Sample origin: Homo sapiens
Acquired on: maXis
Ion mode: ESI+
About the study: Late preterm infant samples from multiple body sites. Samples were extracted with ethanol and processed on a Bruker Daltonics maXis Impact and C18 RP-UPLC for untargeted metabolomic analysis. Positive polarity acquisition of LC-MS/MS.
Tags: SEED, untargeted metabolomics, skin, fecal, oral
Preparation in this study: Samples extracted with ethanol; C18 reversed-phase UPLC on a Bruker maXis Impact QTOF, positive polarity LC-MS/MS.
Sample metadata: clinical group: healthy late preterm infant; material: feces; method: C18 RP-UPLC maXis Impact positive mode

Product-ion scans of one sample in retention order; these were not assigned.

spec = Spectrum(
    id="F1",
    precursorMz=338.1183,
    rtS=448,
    mz_values=np.array([109.1047, 142.1633, 154.1267, 172.1384, 207.0612, 233.0761, 251.0891, 277.1040, 280.2725, 281.2779, 298.2840, 299.2859, 318.2149, 338.1177]),
    intensity_values=np.array([6, 23, 6, 10, 8, 8, 10, 6, 56, 9, 100, 15, 6, 12])
)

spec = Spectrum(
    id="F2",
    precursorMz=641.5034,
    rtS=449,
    mz_values=np.array([89.0623, 133.0898, 177.1179, 183.2170, 217.1135, 325.2086, 326.2108, 337.1161, 338.1174, 343.2321, 355.2250, 428.2818, 428.7879, 459.2949]),
    intensity_values=np.array([35, 42, 21, 8, 8, 100, 20, 91, 17, 17, 6, 17, 8, 5])
)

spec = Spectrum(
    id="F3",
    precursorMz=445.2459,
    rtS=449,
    mz_values=np.array([179.0736, 259.0423, 315.1067, 333.1175, 389.1816, 443.3477, 445.2460]),
    intensity_values=np.array([9, 8, 9, 6, 13, 100, 28])
)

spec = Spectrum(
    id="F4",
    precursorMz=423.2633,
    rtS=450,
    mz_values=np.array([134.9882, 152.9995, 162.9841, 180.9952, 181.9985, 199.0066, 237.0602]),
    intensity_values=np.array([9, 45, 35, 100, 4, 17, 5])
)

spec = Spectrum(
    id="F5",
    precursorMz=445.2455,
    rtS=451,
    mz_values=np.array([179.0738, 259.0424, 315.1068, 389.1820, 443.3473, 445.2458]),
    intensity_values=np.array([4, 4, 4, 5, 100, 12])
)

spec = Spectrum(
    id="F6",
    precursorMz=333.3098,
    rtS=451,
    mz_values=np.array([89.0623, 105.0369, 149.0635, 150.0675, 197.0197, 215.0292, 240.2778]),
    intensity_values=np.array([9, 25, 100, 15, 4, 9, 3])
)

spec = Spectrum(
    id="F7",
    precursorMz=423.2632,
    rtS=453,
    mz_values=np.array([89.0619, 133.0891, 134.9883, 136.0807, 152.9995, 162.9843, 165.0585, 180.9951, 181.9967, 199.0055, 237.0591, 337.2152]),
    intensity_values=np.array([6, 5, 10, 6, 55, 37, 4, 100, 6, 21, 3, 3])
)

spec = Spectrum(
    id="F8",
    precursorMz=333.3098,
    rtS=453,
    mz_values=np.array([71.0865, 89.0611, 105.0368, 149.0641, 150.0679, 215.0301]),
    intensity_values=np.array([3, 4, 25, 100, 7, 3])
)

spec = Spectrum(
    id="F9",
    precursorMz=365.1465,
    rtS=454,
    mz_values=np.array([98.9783, 103.0450, 105.0356, 177.0108, 207.0542, 215.0292, 233.0786, 243.1055, 251.0897, 362.2387, 362.7440, 365.1447]),
    intensity_values=np.array([8, 4, 8, 5, 4, 5, 4, 4, 11, 5, 12, 100])
)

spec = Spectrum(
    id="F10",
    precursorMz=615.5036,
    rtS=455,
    mz_values=np.array([85.1037, 89.0625, 133.0897, 134.0921, 177.1173, 183.2163, 221.1456, 227.2423, 271.2735, 327.2099, 371.2426, 415.2645, 597.4750, 598.4765]),
    intensity_values=np.array([7, 47, 100, 8, 55, 17, 12, 6, 9, 5, 6, 24, 20, 7])
)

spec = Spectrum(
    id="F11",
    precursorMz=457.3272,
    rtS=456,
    mz_values=np.array([149.0630, 154.0901, 189.1695, 207.1816, 215.1483, 229.1653, 230.1705, 233.1606, 247.1780, 399.3171, 400.3226, 437.3542, 455.3680, 457.3276]),
    intensity_values=np.array([2, 2, 3, 11, 3, 8, 2, 8, 4, 5, 3, 6, 5, 100])
)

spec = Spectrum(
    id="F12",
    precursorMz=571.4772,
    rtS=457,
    mz_values=np.array([85.1034, 89.0624, 133.0899, 163.0785, 177.1176, 183.2139, 221.1447, 271.2691, 283.1835, 327.2086, 337.1157, 371.2378, 372.2400, 553.4520]),
    intensity_values=np.array([9, 54, 100, 7, 45, 9, 11, 6, 6, 7, 11, 25, 6, 17])
)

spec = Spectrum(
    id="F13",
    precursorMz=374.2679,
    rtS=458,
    mz_values=np.array([81.0726, 89.0638, 95.0884, 123.1214, 131.0050, 149.0169, 149.0631, 167.0277, 206.1305, 263.2422, 319.2026, 337.2141, 338.2177, 355.2244]),
    intensity_values=np.array([10, 6, 10, 7, 27, 39, 8, 21, 9, 6, 21, 100, 15, 14])
)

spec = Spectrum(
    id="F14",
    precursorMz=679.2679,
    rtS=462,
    mz_values=np.array([337.1134, 338.1176, 365.1450, 366.1490, 367.1503, 677.4953]),
    intensity_values=np.array([61, 13, 100, 21, 4, 76])
)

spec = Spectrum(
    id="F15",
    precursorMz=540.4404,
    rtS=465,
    mz_values=np.array([102.0927, 123.1194, 283.2700, 284.2754, 340.3296, 341.3321, 342.3354, 366.3448, 540.4399]),
    intensity_values=np.array([9, 17, 31, 7, 100, 24, 4, 6, 28])
)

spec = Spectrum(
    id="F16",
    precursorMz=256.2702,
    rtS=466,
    mz_values=np.array([88.0776, 102.0944, 116.1094, 144.1404, 256.2704]),
    intensity_values=np.array([11, 9, 4, 2, 100])
)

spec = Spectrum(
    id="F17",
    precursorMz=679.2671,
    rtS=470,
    mz_values=np.array([112.0317, 231.1498, 337.1126, 338.1162, 350.2671, 350.7693, 351.2736, 353.2761, 365.1452, 366.1488, 367.1535, 677.4972]),
    intensity_values=np.array([3, 7, 49, 9, 23, 11, 4, 15, 100, 22, 4, 26])
)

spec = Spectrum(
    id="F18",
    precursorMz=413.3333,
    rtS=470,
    mz_values=np.array([109.1034, 295.2044, 313.2137, 331.2238, 332.2273, 349.2418, 413.3347]),
    intensity_values=np.array([5, 6, 20, 42, 10, 6, 100])
)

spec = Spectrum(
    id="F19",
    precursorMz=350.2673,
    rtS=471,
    mz_values=np.array([93.0230, 99.0218, 112.0307, 112.9927, 121.0353, 131.0045, 149.0157, 167.0269, 223.0543, 231.1490, 295.2040, 313.2146, 331.2245, 332.2318]),
    intensity_values=np.array([7, 10, 60, 8, 14, 44, 60, 30, 55, 12, 6, 47, 100, 11])
)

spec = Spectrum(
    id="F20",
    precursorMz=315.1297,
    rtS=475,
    mz_values=np.array([105.0357, 106.0382, 149.0630, 150.0661]),
    intensity_values=np.array([35, 3, 100, 10])
)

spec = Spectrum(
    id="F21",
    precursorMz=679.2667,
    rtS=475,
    mz_values=np.array([337.1119, 338.1150, 350.2650, 350.7680, 353.2754, 365.1438, 366.1473, 367.1498, 367.2035, 677.4963]),
    intensity_values=np.array([49, 10, 4, 4, 15, 100, 26, 4, 11, 27])
)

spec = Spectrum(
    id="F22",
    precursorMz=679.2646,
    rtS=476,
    mz_values=np.array([231.1485, 240.1544, 331.2240, 337.1116, 350.2668, 350.7690, 351.2693, 353.2746, 354.2776, 365.1447, 366.1486, 387.2502, 677.4960]),
    intensity_values=np.array([14, 4, 3, 9, 78, 32, 7, 100, 7, 20, 5, 4, 5])
)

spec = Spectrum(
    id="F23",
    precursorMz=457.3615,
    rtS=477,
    mz_values=np.array([313.2181, 325.2940, 331.1420, 331.2271, 369.3245, 411.3330, 421.3644, 439.3685, 455.3436, 457.3611]),
    intensity_values=np.array([8, 4, 4, 14, 5, 6, 5, 11, 86, 100])
)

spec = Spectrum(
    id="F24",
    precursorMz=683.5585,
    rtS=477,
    mz_values=np.array([231.1493, 350.2664, 350.7681, 351.2711, 353.2748, 354.2779, 366.1489]),
    intensity_values=np.array([7, 36, 15, 5, 100, 20, 4])
)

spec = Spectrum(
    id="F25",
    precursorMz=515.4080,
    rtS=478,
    mz_values=np.array([112.0306, 131.0048, 149.0157, 223.0534, 231.1491, 240.1535, 313.2100, 331.2244, 350.2672, 350.7705, 351.2722, 387.2522, 405.2615, 515.4034]),
    intensity_values=np.array([17, 10, 17, 33, 47, 13, 19, 53, 100, 41, 15, 25, 13, 15])
)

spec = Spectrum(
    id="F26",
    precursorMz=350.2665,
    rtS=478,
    mz_values=np.array([100.9947, 105.0350, 112.0315, 131.0038, 149.0167, 167.0259, 223.0545, 231.1498, 295.2057, 313.2129, 314.2206, 331.2239, 332.2260]),
    intensity_values=np.array([4, 5, 16, 14, 31, 12, 15, 4, 10, 38, 6, 100, 15])
)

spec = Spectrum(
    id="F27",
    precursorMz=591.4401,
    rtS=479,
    mz_values=np.array([411.3722, 412.3757, 413.3792, 429.3805, 589.4423]),
    intensity_values=np.array([100, 30, 5, 4, 11])
)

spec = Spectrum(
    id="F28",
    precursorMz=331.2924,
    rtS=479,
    mz_values=np.array([83.0869, 85.1031, 93.0718, 95.0885, 105.0348, 135.1195, 145.1043, 149.0634, 150.0653, 161.1371, 175.1541, 201.1715, 313.2825, 329.2476]),
    intensity_values=np.array([4, 4, 5, 13, 37, 6, 7, 100, 6, 5, 4, 5, 6, 5])
)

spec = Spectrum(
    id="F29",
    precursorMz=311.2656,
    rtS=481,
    mz_values=np.array([81.0731, 93.0689, 95.0875, 105.0361, 123.0832, 135.1194, 149.0632, 155.1466, 169.1272, 169.1660, 183.1434, 184.1458, 233.2319, 251.2358]),
    intensity_values=np.array([13, 7, 16, 50, 6, 14, 100, 5, 14, 10, 27, 5, 7, 6])
)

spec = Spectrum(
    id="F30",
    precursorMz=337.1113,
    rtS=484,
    mz_values=np.array([131.0034, 132.9987, 140.9860, 143.0040, 149.0138, 155.0046, 157.0190, 174.9927, 176.9948, 185.0142, 189.0099, 203.0226, 319.2008, 337.1122]),
    intensity_values=np.array([8, 5, 5, 5, 5, 5, 7, 8, 5, 6, 15, 5, 6, 100])
)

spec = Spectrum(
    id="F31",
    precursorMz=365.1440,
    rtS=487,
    mz_values=np.array([105.0348, 243.1052, 319.1984, 337.2141, 338.2148, 339.2261, 355.2209, 357.2355, 365.1441]),
    intensity_values=np.array([5, 6, 6, 32, 6, 7, 6, 4, 100])
)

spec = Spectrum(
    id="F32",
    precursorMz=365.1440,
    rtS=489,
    mz_values=np.array([89.0623, 105.0344, 163.0802, 243.1043, 319.2075, 337.2105, 355.2232, 357.2391, 365.1433]),
    intensity_values=np.array([3, 7, 3, 7, 3, 14, 3, 5, 100])
)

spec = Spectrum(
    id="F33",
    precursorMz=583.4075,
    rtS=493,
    mz_values=np.array([152.9987, 180.9944, 181.9998, 235.0049, 236.0054, 237.0592, 244.9889, 263.0016, 264.0041, 265.0055, 267.1604, 320.0695, 581.4088, 583.4058]),
    intensity_values=np.array([9, 22, 8, 22, 8, 8, 10, 61, 28, 8, 9, 6, 7, 100])
)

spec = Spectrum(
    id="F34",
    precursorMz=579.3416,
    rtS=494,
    mz_values=np.array([152.9989, 162.9827, 180.9944, 199.0047, 216.9949, 219.0108, 235.0055, 237.0588, 244.9891, 263.0007, 264.0032, 319.0635, 393.1393, 449.2031]),
    intensity_values=np.array([8, 7, 50, 13, 7, 10, 33, 9, 21, 100, 9, 15, 6, 8])
)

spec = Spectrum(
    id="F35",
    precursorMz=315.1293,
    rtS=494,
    mz_values=np.array([105.0361, 149.0631, 150.0672]),
    intensity_values=np.array([33, 100, 10])
)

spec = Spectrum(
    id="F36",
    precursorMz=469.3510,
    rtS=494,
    mz_values=np.array([130.0676, 144.0840, 146.0642, 147.0701, 159.0957, 188.0749, 189.0775, 205.1008, 337.1146, 467.2753]),
    intensity_values=np.array([6, 5, 13, 3, 34, 100, 15, 11, 3, 7])
)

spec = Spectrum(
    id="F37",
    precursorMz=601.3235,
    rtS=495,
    mz_values=np.array([179.0716, 259.0396, 315.1040, 316.1072, 443.1874, 471.1850, 499.2536, 500.2586, 501.2683, 527.2501, 528.2509, 545.2604, 546.2634, 601.3233]),
    intensity_values=np.array([14, 16, 39, 5, 4, 8, 10, 3, 4, 15, 4, 16, 5, 100])
)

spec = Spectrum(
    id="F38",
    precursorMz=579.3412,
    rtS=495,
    mz_values=np.array([152.9983, 162.9833, 180.9933, 199.0047, 216.9948, 219.0117, 235.0048, 237.0571, 244.9901, 263.0009, 264.0032, 319.0648, 375.1289, 449.2037]),
    intensity_values=np.array([7, 8, 52, 10, 7, 8, 32, 9, 20, 100, 9, 16, 7, 8])
)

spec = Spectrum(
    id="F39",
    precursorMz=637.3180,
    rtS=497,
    mz_values=np.array([147.1194, 337.0310, 338.0365, 393.0945, 394.0972, 469.1240, 525.1901, 526.1937, 581.2535, 582.2549, 583.2582, 637.3167]),
    intensity_values=np.array([10, 24, 3, 35, 6, 4, 30, 10, 100, 32, 6, 40])
)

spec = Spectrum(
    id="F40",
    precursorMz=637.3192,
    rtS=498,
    mz_values=np.array([147.1186, 189.1674, 239.0504, 295.1135, 337.0305, 393.0935, 394.0995, 469.1305, 525.1890, 526.1935, 581.2540, 582.2590, 583.2581, 637.3193]),
    intensity_values=np.array([11, 3, 4, 3, 35, 48, 7, 6, 34, 9, 100, 37, 5, 38])
)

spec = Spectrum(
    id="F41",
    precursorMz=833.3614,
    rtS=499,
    mz_values=np.array([133.0885, 147.0511, 184.0766, 337.1152, 355.0709, 356.0795, 357.0752, 359.0762, 831.5676, 833.3618]),
    intensity_values=np.array([3, 3, 6, 3, 4, 7, 12, 4, 2, 100])
)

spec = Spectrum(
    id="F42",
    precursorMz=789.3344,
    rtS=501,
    mz_values=np.array([184.0770, 337.1133, 338.1147, 355.0830, 356.0801, 357.0734, 785.5273, 789.3348]),
    intensity_values=np.array([10, 7, 2, 3, 6, 5, 2, 100])
)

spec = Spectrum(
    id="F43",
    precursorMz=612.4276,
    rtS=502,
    mz_values=np.array([117.0936, 118.0980, 119.0904, 186.1287, 267.1662, 331.2157, 337.1096, 389.2556, 447.3071, 505.3423, 609.3525, 609.4186, 610.3537, 612.4266]),
    intensity_values=np.array([3, 2, 2, 2, 2, 2, 2, 3, 3, 2, 15, 4, 7, 100])
)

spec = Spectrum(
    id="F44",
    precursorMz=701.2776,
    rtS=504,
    mz_values=np.array([356.0820, 357.0753, 699.3976, 699.4690, 701.2789]),
    intensity_values=np.array([3, 5, 3, 2, 100])
)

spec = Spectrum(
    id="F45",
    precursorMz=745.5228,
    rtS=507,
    mz_values=np.array([309.2864, 337.1087, 357.0729, 745.5223]),
    intensity_values=np.array([5, 9, 4, 100])
)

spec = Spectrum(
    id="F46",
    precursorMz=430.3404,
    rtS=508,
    mz_values=np.array([120.0830, 121.0852, 131.0482, 135.1196, 149.0625, 166.0907, 381.2724, 427.3463, 428.3492]),
    intensity_values=np.array([100, 11, 4, 4, 6, 41, 4, 7, 6])
)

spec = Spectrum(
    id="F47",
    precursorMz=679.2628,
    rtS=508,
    mz_values=np.array([309.2841, 337.1114, 338.1143, 365.1429, 366.1452, 367.1532]),
    intensity_values=np.array([4, 62, 16, 100, 22, 4])
)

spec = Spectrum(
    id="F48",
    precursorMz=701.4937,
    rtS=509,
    mz_values=np.array([309.2846, 365.1439, 371.2322, 372.2408, 389.2408, 407.0645, 701.4925]),
    intensity_values=np.array([6, 5, 13, 5, 10, 5, 100])
)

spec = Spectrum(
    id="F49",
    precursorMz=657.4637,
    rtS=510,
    mz_values=np.array([117.0374, 118.0397, 310.2878, 336.1837, 338.1137, 339.1142, 340.1181, 355.2010, 371.2297, 372.2352, 377.2499, 389.2390, 390.2462, 657.4651]),
    intensity_values=np.array([5, 8, 4, 4, 4, 4, 7, 4, 10, 8, 8, 5, 6, 100])
)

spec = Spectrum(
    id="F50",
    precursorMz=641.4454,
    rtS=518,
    mz_values=np.array([117.0929, 149.0639, 175.1373, 337.1114, 389.2555, 505.3448, 621.4201, 639.4526, 641.4471]),
    intensity_values=np.array([5, 2, 2, 5, 3, 4, 2, 3, 100])
)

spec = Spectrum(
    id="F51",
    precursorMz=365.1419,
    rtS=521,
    mz_values=np.array([109.1027, 142.9850, 143.0035, 157.0168, 163.0788, 169.0220, 171.0329, 174.9911, 176.9894, 189.0084, 203.0240, 243.1057, 253.0757, 365.1425]),
    intensity_values=np.array([6, 3, 4, 6, 4, 4, 5, 4, 4, 4, 3, 10, 3, 100])
)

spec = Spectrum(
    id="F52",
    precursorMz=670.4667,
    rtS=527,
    mz_values=np.array([117.0920, 337.1087, 365.1464, 371.2448, 389.2576, 447.2947, 563.3922, 632.1702, 668.4511, 670.4688]),
    intensity_values=np.array([2, 5, 2, 2, 3, 2, 3, 2, 2, 100])
)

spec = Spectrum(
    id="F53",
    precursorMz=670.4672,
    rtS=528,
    mz_values=np.array([117.0925, 175.1356, 186.1293, 331.2125, 337.1123, 389.2560, 390.2685, 447.2969, 505.3449, 563.3801, 621.4368, 632.1776, 670.4680]),
    intensity_values=np.array([3, 3, 2, 1, 3, 2, 1, 3, 1, 2, 2, 2, 100])
)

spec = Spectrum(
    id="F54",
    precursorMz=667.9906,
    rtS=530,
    mz_values=np.array([117.0920, 157.1063, 175.1358, 233.1786, 281.2597, 313.2080, 337.1071, 389.2520, 447.3053, 505.3396, 563.3783, 621.4275, 622.4205, 665.4719]),
    intensity_values=np.array([100, 28, 27, 46, 27, 25, 64, 33, 54, 42, 36, 46, 24, 35])
)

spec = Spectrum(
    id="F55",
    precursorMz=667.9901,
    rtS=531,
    mz_values=np.array([87.0447, 99.0814, 117.0923, 157.1067, 175.1387, 331.2126, 337.1102, 338.1136, 447.3012, 448.3095, 505.3439, 563.3868, 621.4273, 664.4832]),
    intensity_values=np.array([23, 26, 100, 46, 56, 41, 64, 30, 75, 31, 64, 54, 35, 26])
)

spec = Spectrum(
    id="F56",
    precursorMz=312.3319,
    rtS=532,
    mz_values=np.array([88.0771, 105.0355, 149.0623, 150.0658, 310.3128, 312.3320]),
    intensity_values=np.array([16, 14, 40, 2, 2, 100])
)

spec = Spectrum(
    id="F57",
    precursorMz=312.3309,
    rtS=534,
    mz_values=np.array([88.0752, 105.0348, 106.0394, 149.0616, 310.3150, 312.3318]),
    intensity_values=np.array([9, 47, 7, 100, 3, 91])
)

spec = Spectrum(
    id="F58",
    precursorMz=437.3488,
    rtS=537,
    mz_values=np.array([107.0856, 123.1165, 149.0971, 177.1684, 235.1720, 287.2459, 437.3494]),
    intensity_values=np.array([9, 8, 15, 7, 8, 17, 100])
)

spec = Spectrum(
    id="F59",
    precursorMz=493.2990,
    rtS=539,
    mz_values=np.array([336.8089, 337.1080, 439.8458, 493.2993]),
    intensity_values=np.array([3, 3, 3, 100])
)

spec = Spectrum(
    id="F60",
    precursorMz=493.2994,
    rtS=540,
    mz_values=np.array([491.3432, 493.2996]),
    intensity_values=np.array([6, 100])
)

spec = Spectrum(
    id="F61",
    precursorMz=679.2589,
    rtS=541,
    mz_values=np.array([117.0926, 175.1356, 337.1091, 338.1125, 365.1410, 366.1456, 367.1491]),
    intensity_values=np.array([3, 3, 56, 10, 100, 20, 3])
)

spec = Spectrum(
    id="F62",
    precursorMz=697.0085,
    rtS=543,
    mz_values=np.array([99.0817, 115.0754, 117.0931, 175.1344, 255.1564, 311.2924, 337.1072, 389.2563, 447.3000, 505.3414, 621.4298, 679.4700, 694.4639, 695.4767]),
    intensity_values=np.array([47, 51, 57, 95, 59, 55, 55, 67, 47, 100, 80, 85, 74, 70])
)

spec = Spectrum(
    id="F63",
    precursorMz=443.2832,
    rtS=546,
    mz_values=np.array([135.1215, 177.0303, 179.0688, 189.0083, 259.0375, 315.1024, 389.1721, 440.3680, 441.3420, 441.3696, 443.2823]),
    intensity_values=np.array([3, 3, 4, 3, 4, 6, 3, 20, 8, 9, 100])
)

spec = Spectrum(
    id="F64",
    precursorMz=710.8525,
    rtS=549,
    mz_values=np.array([99.0817, 108.0871, 115.0779, 117.0919, 166.1322, 175.1368, 233.1760, 365.0811, 365.1418, 366.1469, 367.1443, 447.3039, 707.4912, 708.5043]),
    intensity_values=np.array([5, 18, 11, 20, 6, 12, 9, 5, 100, 28, 5, 7, 5, 6])
)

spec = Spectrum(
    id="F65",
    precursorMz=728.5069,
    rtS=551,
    mz_values=np.array([117.0929, 157.1238, 175.1354, 337.1102, 389.2578, 447.3001, 505.3407, 679.4711, 725.5099, 725.8449, 726.1752, 726.5078, 726.8437, 728.5095]),
    intensity_values=np.array([4, 3, 4, 4, 4, 4, 5, 4, 34, 39, 33, 17, 5, 100])
)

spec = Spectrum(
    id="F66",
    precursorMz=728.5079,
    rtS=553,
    mz_values=np.array([117.0921, 157.1053, 175.1347, 389.2572, 447.2991, 505.3433, 563.3796, 621.4302, 725.5050, 725.8401, 726.1819, 726.5062, 726.8516, 728.5087]),
    intensity_values=np.array([4, 2, 2, 4, 4, 4, 2, 2, 18, 19, 11, 7, 3, 100])
)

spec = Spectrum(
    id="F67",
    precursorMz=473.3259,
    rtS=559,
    mz_values=np.array([95.0891, 105.0350, 149.0618, 150.0655, 249.0704, 305.1354, 306.1368, 307.2658, 337.1069, 361.1979, 362.2010, 417.2595, 418.2654, 473.3280]),
    intensity_values=np.array([4, 11, 44, 5, 24, 46, 11, 17, 6, 100, 25, 24, 7, 7])
)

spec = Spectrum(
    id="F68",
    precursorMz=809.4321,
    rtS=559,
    mz_values=np.array([337.1089, 338.1114, 495.3141, 496.3182, 497.3199]),
    intensity_values=np.array([65, 13, 100, 29, 6])
)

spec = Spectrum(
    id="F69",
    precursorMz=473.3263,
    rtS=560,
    mz_values=np.array([149.0625, 249.0704, 305.1344, 306.1365, 307.1200, 307.2657, 337.1066, 361.1989, 362.2003, 363.2038, 417.2612, 471.3451, 473.3260]),
    intensity_values=np.array([26, 18, 62, 9, 4, 16, 13, 100, 21, 6, 19, 5, 8])
)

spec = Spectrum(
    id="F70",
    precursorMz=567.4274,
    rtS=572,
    mz_values=np.array([281.2984, 282.2833, 283.2863, 299.3073, 300.3104, 309.3341, 310.3151, 311.3180, 327.3392, 337.1033, 565.4067, 565.5779, 567.4288]),
    intensity_values=np.array([5, 27, 5, 7, 3, 6, 30, 6, 6, 2, 3, 2, 100])
)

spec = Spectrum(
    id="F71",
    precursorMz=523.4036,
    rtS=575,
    mz_values=np.array([522.6021, 523.2842, 523.4038, 523.6128]),
    intensity_values=np.array([16, 3, 100, 8])
)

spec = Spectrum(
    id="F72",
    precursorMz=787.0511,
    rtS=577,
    mz_values=np.array([117.0923, 186.1273, 337.1081, 338.1133, 389.2554, 447.3002, 471.3130, 472.3171, 473.3210, 505.3475, 563.3855, 621.4258, 785.5434, 787.0494]),
    intensity_values=np.array([5, 4, 78, 14, 5, 5, 93, 22, 4, 5, 7, 5, 7, 100])
)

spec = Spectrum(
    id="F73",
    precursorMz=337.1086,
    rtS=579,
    mz_values=np.array([335.1911, 337.1084]),
    intensity_values=np.array([3, 100])
)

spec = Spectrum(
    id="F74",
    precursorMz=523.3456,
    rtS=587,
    mz_values=np.array([337.1124, 507.4236, 523.3439]),
    intensity_values=np.array([3, 2, 100])
)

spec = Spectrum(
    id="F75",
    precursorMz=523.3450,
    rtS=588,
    mz_values=np.array([521.3846, 523.3445]),
    intensity_values=np.array([3, 100])
)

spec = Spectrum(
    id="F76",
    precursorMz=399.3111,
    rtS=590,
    mz_values=np.array([115.9659, 399.3127]),
    intensity_values=np.array([10, 100])
)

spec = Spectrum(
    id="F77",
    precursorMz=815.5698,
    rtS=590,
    mz_values=np.array([117.0924, 175.1351, 186.1270, 233.1777, 313.2043, 337.1056, 389.2570, 447.2986, 505.3430, 563.3847, 621.4252, 679.4677, 737.5121, 815.5706]),
    intensity_values=np.array([6, 4, 3, 4, 2, 5, 3, 4, 3, 3, 5, 3, 3, 100])
)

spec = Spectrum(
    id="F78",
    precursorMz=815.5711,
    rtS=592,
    mz_values=np.array([117.0920, 157.1041, 175.1339, 186.1294, 337.1073, 389.2601, 429.2946, 447.2977, 505.3374, 563.3872, 621.4238, 679.4642, 737.5059, 815.5693]),
    intensity_values=np.array([4, 3, 6, 3, 3, 4, 3, 5, 5, 4, 4, 3, 4, 100])
)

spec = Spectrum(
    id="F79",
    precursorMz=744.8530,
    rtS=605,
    mz_values=np.array([117.0931, 186.1250, 262.2560, 351.2268, 409.2686, 438.2928, 438.7958, 496.3340, 525.3622, 563.3822, 583.3972, 679.4649, 737.5040, 744.8534]),
    intensity_values=np.array([8, 9, 8, 7, 8, 13, 8, 13, 8, 11, 9, 9, 13, 100])
)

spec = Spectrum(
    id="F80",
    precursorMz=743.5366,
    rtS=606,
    mz_values=np.array([117.0916, 157.1067, 175.1338, 233.1764, 389.2559, 409.2715, 438.2903, 467.3099, 496.3414, 505.3396, 525.3609, 621.4184, 679.4564, 737.5131]),
    intensity_values=np.array([55, 58, 71, 72, 66, 66, 77, 51, 63, 89, 59, 50, 67, 100])
)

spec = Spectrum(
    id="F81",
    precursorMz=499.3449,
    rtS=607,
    mz_values=np.array([323.2986, 497.2872, 499.3445]),
    intensity_values=np.array([9, 6, 100])
)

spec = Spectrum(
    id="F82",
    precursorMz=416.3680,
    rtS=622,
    mz_values=np.array([135.0810, 150.0685, 151.0764, 152.0815, 164.0856, 177.0934, 191.1084, 192.1127, 416.3696]),
    intensity_values=np.array([3, 20, 100, 10, 3, 7, 19, 3, 22])
)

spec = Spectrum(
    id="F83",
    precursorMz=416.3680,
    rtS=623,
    mz_values=np.array([122.0754, 150.0685, 151.0765, 152.0829, 164.0861, 177.0933, 191.1094, 192.1115, 205.1226, 416.3670]),
    intensity_values=np.array([3, 23, 100, 11, 4, 4, 19, 4, 3, 25])
)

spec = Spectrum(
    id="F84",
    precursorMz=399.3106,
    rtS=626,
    mz_values=np.array([81.0730, 115.9658, 117.9604, 144.1392, 396.4210, 397.2989, 397.3495, 397.4289, 399.3110]),
    intensity_values=np.array([4, 5, 3, 8, 28, 4, 30, 15, 100])
)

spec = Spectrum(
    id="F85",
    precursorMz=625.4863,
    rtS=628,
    mz_values=np.array([477.9935, 540.0095, 558.0198, 622.0332, 623.0355]),
    intensity_values=np.array([4, 12, 4, 100, 24])
)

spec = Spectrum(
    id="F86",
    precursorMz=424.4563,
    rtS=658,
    mz_values=np.array([134.9860, 152.9946, 162.9783, 172.1737, 180.9906, 181.9955, 199.0009, 200.1994, 237.0542, 242.2910, 424.4544]),
    intensity_values=np.array([8, 25, 12, 10, 47, 4, 11, 7, 4, 4, 100])
)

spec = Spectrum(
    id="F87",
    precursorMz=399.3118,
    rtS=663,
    mz_values=np.array([97.1015, 115.9670, 116.9731, 191.0018, 396.4240, 397.2893, 397.3305, 397.4305, 399.3130]),
    intensity_values=np.array([3, 3, 3, 3, 10, 5, 3, 11, 100])
)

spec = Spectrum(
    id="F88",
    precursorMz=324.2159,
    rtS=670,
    mz_values=np.array([115.9656, 116.9723, 133.9752, 210.8875, 220.8734, 228.8958, 233.9012, 238.8797, 243.8890, 246.9078, 251.9128, 256.8898, 261.8966, 279.9109]),
    intensity_values=np.array([26, 66, 20, 25, 22, 29, 100, 60, 27, 21, 38, 39, 60, 25])
)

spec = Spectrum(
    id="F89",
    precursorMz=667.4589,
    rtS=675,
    mz_values=np.array([115.0752, 157.1035, 175.1333, 371.2514, 380.2475, 409.2658, 409.7693, 438.2955, 447.2945, 448.2978, 525.3577, 563.3735, 621.4210, 667.4607]),
    intensity_values=np.array([7, 7, 8, 7, 9, 10, 7, 9, 16, 8, 6, 13, 11, 100])
)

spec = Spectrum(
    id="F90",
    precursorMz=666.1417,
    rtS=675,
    mz_values=np.array([117.0916, 157.1036, 175.1329, 186.1246, 380.2518, 389.2408, 409.2727, 438.2916, 447.2966, 467.3170, 505.3371, 554.3760, 621.4204, 622.4360]),
    intensity_values=np.array([68, 37, 38, 38, 38, 41, 86, 41, 100, 61, 80, 41, 46, 36])
)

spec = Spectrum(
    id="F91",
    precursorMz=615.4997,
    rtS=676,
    mz_values=np.array([115.9634, 189.0033, 239.0584, 333.2426, 334.2522, 335.1602, 337.1678, 615.5003]),
    intensity_values=np.array([6, 5, 5, 34, 11, 6, 16, 100])
)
